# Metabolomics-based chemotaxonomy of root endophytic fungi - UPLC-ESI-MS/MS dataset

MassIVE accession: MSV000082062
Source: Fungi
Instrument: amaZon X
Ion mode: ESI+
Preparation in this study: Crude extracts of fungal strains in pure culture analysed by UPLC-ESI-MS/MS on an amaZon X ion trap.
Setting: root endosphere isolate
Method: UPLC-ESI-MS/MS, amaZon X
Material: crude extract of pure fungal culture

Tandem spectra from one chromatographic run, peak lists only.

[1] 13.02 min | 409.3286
Mass;intensity
391.2483;66
390.2511;43
389.2532;100
337.2131;48
295.0894;48
285.1201;73
284.1534;83
283.1555;92
281.1031;55
267.1287;68
257.1122;88
243.0827;97
173.1084;46
171.1029;44

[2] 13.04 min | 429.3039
Mass;intensity
427.3848;8
412.2504;9
411.3281;38
410.3134;37
409.2847;100
394.2733;7
393.2849;15
391.2600;15
383.3067;8
311.2822;7
287.1906;5
285.1395;17
283.1777;4
267.1710;7

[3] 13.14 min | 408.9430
Mass;intensity
391.2072;100
390.2867;28
389.2608;65
365.2977;48
321.1736;27
307.1534;16
285.1109;35
284.1561;40
283.1272;32
267.1537;37
265.1155;27
225.0516;16
223.1053;39
211.0265;15

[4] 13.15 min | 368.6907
Mass;intensity
351.3954;71
351.0534;45
350.2841;65
349.1860;100
296.1630;44
257.0709;34
255.2730;55
214.9641;49
187.0977;49
184.0532;46
173.0219;52
149.0530;63
133.0800;40
109.0215;43

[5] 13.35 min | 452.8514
Mass;intensity
436.4012;7
435.2933;19
433.2232;4
425.3632;2
393.0602;3
379.2843;2
313.3610;31
312.3431;100
310.3610;11
307.2766;2
282.1470;2
184.2189;9

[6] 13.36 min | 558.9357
Mass;intensity
541.2693;91
539.3313;33
528.1475;43
521.3652;37
519.3922;45
516.2354;100
515.3778;32
511.4236;32
498.4253;43
466.3105;42
439.3548;41
301.9673;67
270.9963;38
213.0769;40

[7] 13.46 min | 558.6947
Mass;intensity
542.3281;63
541.3622;83
540.3930;46
539.3331;63
528.3307;29
515.2635;32
442.4456;38
437.2323;29
427.2082;29
303.0611;33
302.1211;100
271.0081;45
228.0682;29
213.9898;28

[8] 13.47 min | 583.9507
Mass;intensity
567.5226;24
566.5357;100
565.3266;10
564.3184;50
536.3014;15
535.2920;22
534.3006;47
533.2765;35
492.2234;11
491.3174;22
490.2695;52
302.0630;44
271.0507;21
228.0598;15

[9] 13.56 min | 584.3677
Mass;intensity
567.5216;38
566.5424;100
565.4073;5
539.2654;5
538.2386;7
534.2979;5
491.2801;5
490.2863;11
465.2672;3
305.1606;3
302.0225;7
297.0685;4
293.2106;9
271.0272;4

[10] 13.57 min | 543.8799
Mass;intensity
527.4438;22
280.0652;11
265.2213;15
263.2258;31
249.0700;12
248.0079;100
245.1827;14
230.0748;21
208.0605;23
202.0420;12
189.0658;13
178.0409;19
175.1112;11
161.0744;37

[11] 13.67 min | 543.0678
Mass;intensity
526.3086;35
525.2972;33
524.2635;26
523.3308;19
485.3022;19
482.2421;19
344.3070;25
296.9872;45
263.2332;35
262.1075;20
248.0736;100
208.0070;22
178.0761;32
161.0563;25

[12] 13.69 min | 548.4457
Mass;intensity
531.5035;13
530.4746;31
528.3746;13
300.3297;8
299.1342;13
298.2515;26
295.2469;21
294.2368;100
293.2386;13
292.2391;55
283.3467;8
282.2487;10
280.3178;10
264.2733;35
